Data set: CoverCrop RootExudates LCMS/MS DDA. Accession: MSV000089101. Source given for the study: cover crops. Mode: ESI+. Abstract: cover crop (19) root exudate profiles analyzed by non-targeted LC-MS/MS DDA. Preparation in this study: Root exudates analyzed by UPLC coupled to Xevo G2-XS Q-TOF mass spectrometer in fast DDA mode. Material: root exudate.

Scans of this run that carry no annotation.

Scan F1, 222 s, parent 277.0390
120.0816:100 120.0879:73 148.1133:72 114.0936:71 179.1612:70 112.1173:68 108.0794:67 177.0961:66 111.0704:60 112.1097:60 106.0654:58 119.0734:55 195.1094:55 133.0694:53 259.1763:50 262.1107:50 103.0578:49 155.0837:48

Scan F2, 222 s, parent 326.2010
112.1128:100 100.0403:19 114.0930:8 83.0849:7 182.1160:7 281.1826:6 113.1154:6 195.1062:5 281.1960:5 196.1706:4

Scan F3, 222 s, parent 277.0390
262.1209:100 218.1565:98 195.1195:95 120.0785:81 114.0897:79 179.1524:70 249.1120:68 195.0800:61 91.0537:56 120.0851:50 131.0679:48 259.1761:46 229.1776:44 160.0797:43 245.0619:39 112.0464:38 129.0796:38 151.1034:38

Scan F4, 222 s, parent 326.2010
112.1120:100 100.0404:36 281.1870:26 112.1209:16 182.1173:15 199.1463:13 83.0862:8 182.1282:8 111.0458:6 326.1992:5 109.0686:5 114.0892:5 254.2057:5 308.2109:4 149.0230:4 308.1713:4 110.1091:4

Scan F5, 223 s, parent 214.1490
112.1125:100 83.0868:30 55.0547:24 114.0936:13 170.1013:10 85.0646:8 111.0444:7 128.0598:7 55.0591:6 115.0459:6 167.0752:6 57.0694:5 115.0554:5 86.0637:5 170.0689:5 103.0559:5 105.0710:4 144.0582:4

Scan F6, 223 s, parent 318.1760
236.1290:100 108.0803:12 237.1310:9

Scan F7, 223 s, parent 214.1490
112.1126:100 83.0849:17 55.0546:14 85.0658:13 114.0996:9 168.0815:9 57.0704:8 186.0549:7 141.0686:7 170.0966:7 114.0899:7 128.0644:7 198.0975:5 113.1160:5 171.0905:5 127.0555:5 102.0299:5 129.0727:4

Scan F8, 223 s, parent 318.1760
236.1284:100 237.1313:10 108.0861:6 108.0780:6 190.1234:4

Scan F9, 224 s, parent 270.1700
112.1131:100 112.1199:25 83.0849:21 114.0911:18 171.0934:17 105.0358:12 126.1265:12 83.0914:12 117.0713:9 252.1923:9 181.0160:8 135.0428:8 97.0681:8 181.0657:8 169.0744:8 172.1066:8 154.0798:7 211.0708:7

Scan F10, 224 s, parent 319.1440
238.1445:100 110.0967:69 238.1062:55 237.1638:48 220.1375:46 220.1078:35 237.1303:34 192.1052:30 112.1134:28 219.1154:28 274.1799:25 114.0896:24 222.1509:21 110.1015:21 220.1211:18 174.0943:18 132.0872:16 238.1576:15

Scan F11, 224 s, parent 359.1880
112.1141:100 196.1351:26 114.0909:22 141.1058:19 201.1197:16 182.1537:15 331.2713:11 178.1119:11 201.1333:9 135.0903:9 100.1188:9 111.0475:9 120.0559:9 200.1015:8 114.0583:8 133.1067:8 277.1244:8 83.0842:8

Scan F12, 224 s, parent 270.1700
112.1128:100 113.1197:18 172.0994:14 171.0570:11 83.0856:11 153.0738:9 74.0633:8 211.0593:8 188.1074:7 119.0593:7 130.0712:7 141.0725:7 194.0930:6 211.0010:6 179.0799:6 154.0818:6 126.1289:6 135.0841:5
